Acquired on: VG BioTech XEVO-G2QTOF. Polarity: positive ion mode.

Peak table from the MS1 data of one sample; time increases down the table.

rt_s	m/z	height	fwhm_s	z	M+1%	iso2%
115	154.048	1.2e2	7	-	-	-
115	152.057	4.5e2	5	-	-	-
115	171.064	4.4e2	5	-	-	-
115	492.118	3.3e2	5	-	-	-
115	305.169	3.0e2	2	1	31	-
115	115.038	2.0e2	6	-	-	-
115	186.073	2.0e2	7	-	-	-
115	176.038	1.3e2	6	-	-	-
116	364.230	4.8e2	4	-	-	-
116	355.102	3.9e2	2	-	-	-
116	141.960	2.8e2	5	-	-	-
116	120.080	2.6e2	4	-	-	-
116	230.161	1.7e2	15	-	-	-
116	178.088	3.9e2	7	-	-	-
116	171.068	3.5e2	7	-	-	-
116	184.062	1.9e2	3	-	-	-
116	171.996	1.7e2	10	-	-	-
116	182.984	1.7e2	5	-	-	-
116	211.069	1.3e2	3	-	-	-
116	326.161	1.2e2	7	-	-	-
117	188.093	2.0e2	4	-	-	-
117	151.033	1.8e2	9	-	-	-
118	291.081	4.6e2	7	-	-	-
118	477.128	3.4e2	4	-	-	-
118	184.054	1.6e2	4	-	-	-
118	157.011	1.3e2	9	-	-	-
118	348.080	1.2e2	4	-	-	-
118	271.133	1.1e2	3	-	-	-
118	146.060	5.4e2	4	-	-	-
118	355.108	4.9e2	7	-	-	-
118	211.057	4.1e2	6	-	-	-
118	232.097	3.7e2	6	-	-	-
118	128.951	2.1e2	11	-	-	-
118	169.977	1.9e2	8	-	-	-
118	164.041	1.9e2	7	-	-	-
118	205.070	1.6e2	3	-	-	-
118	145.054	1.6e2	3	-	-	-
118	485.210	1.4e2	5	-	-	-
119	216.085	2.7e2	5	-	-	-
119	422.114	1.9e2	6	-	-	-
119	337.096	1.3e2	12	-	-	-
120	137.060	4.3e2	8	-	-	-
120	123.045	2.8e2	6	-	-	-
120	151.041	2.5e2	12	-	-	-
120	415.112	2.4e2	12	-	-	-
120	150.055	2.4e2	6	-	-	-
120	195.066	2.3e2	2	-	-	-
120	220.064	2.0e2	8	-	-	-
120	186.955	2.0e2	6	-	-	-
120	306.042	2.0e2	4	-	-	-
120	181.092	1.8e2	10	-	-	-
120	363.158	1.8e2	7	-	-	-
120	133.030	1.4e2	6	-	-	-
120	122.066	1.4e2	7	-	-	-
120	140.070	1.3e2	2	-	-	-
120	144.102	2.5e2	8	-	-	-
120	294.155	2.1e2	6	-	-	-
120	127.044	2.1e2	7	-	-	-
120	212.093	2.0e2	6	-	-	-
120	148.063	1.7e2	12	-	-	-
120	110.019	1.7e2	8	-	-	-
122	166.086	5.3e2	16	-	-	-
122	474.103	5.1e2	4	-	-	-
122	129.017	2.4e2	8	-	-	-
122	420.222	1.9e2	7	-	-	-
122	258.173	1.8e2	8	-	-	-
122	163.085	1.4e2	5	-	-	-
122	114.055	1.3e2	17	-	-	-
122	306.152	1.3e2	8	-	-	-
122	167.082	1.2e2	8	-	-	-
123	127.039	4.4e2	6	-	-	-
123	371.143	4.1e2	6	-	-	-
123	85.029	3.7e2	5	-	-	-
123	204.089	3.6e2	6	-	-	-
123	163.060	3.4e2	7	-	-	-
123	253.126	3.1e2	8	-	-	-
123	119.049	3.0e2	3	-	-	-
123	423.140	3.0e2	3	-	-	-
123	287.114	2.4e2	6	-	-	-
123	125.068	2.4e2	7	-	-	-
123	211.096	2.1e2	6	-	-	-
123	129.052	1.4e2	7	-	-	-
123	436.132	1.4e2	8	-	-	-
124	240.161	5.3e2	4	-	-	-
124	233.983	3.6e2	6	-	-	-
124	209.094	2.0e2	8	-	-	-
124	305.084	1.7e2	5	-	-	-
124	158.087	1.7e2	5	-	-	-
124	322.124	1.5e2	4	-	-	-
125	474.111	5.3e2	18	-	-	-
125	127.036	3.1e2	8	-	-	-
125	172.581	2.6e2	7	-	-	-
126	200.090	2.4e2	5	-	-	-
126	125.062	2.3e2	6	-	-	-
126	604.222	1.2e2	6	-	-	-
126	195.073	2.0e2	5	-	-	-
126	603.220	1.8e2	9	-	-	-
126	109.027	1.5e2	7	-	-	-
126	195.109	1.4e2	8	-	-	-
126	154.051	1.2e2	6	-	-	-
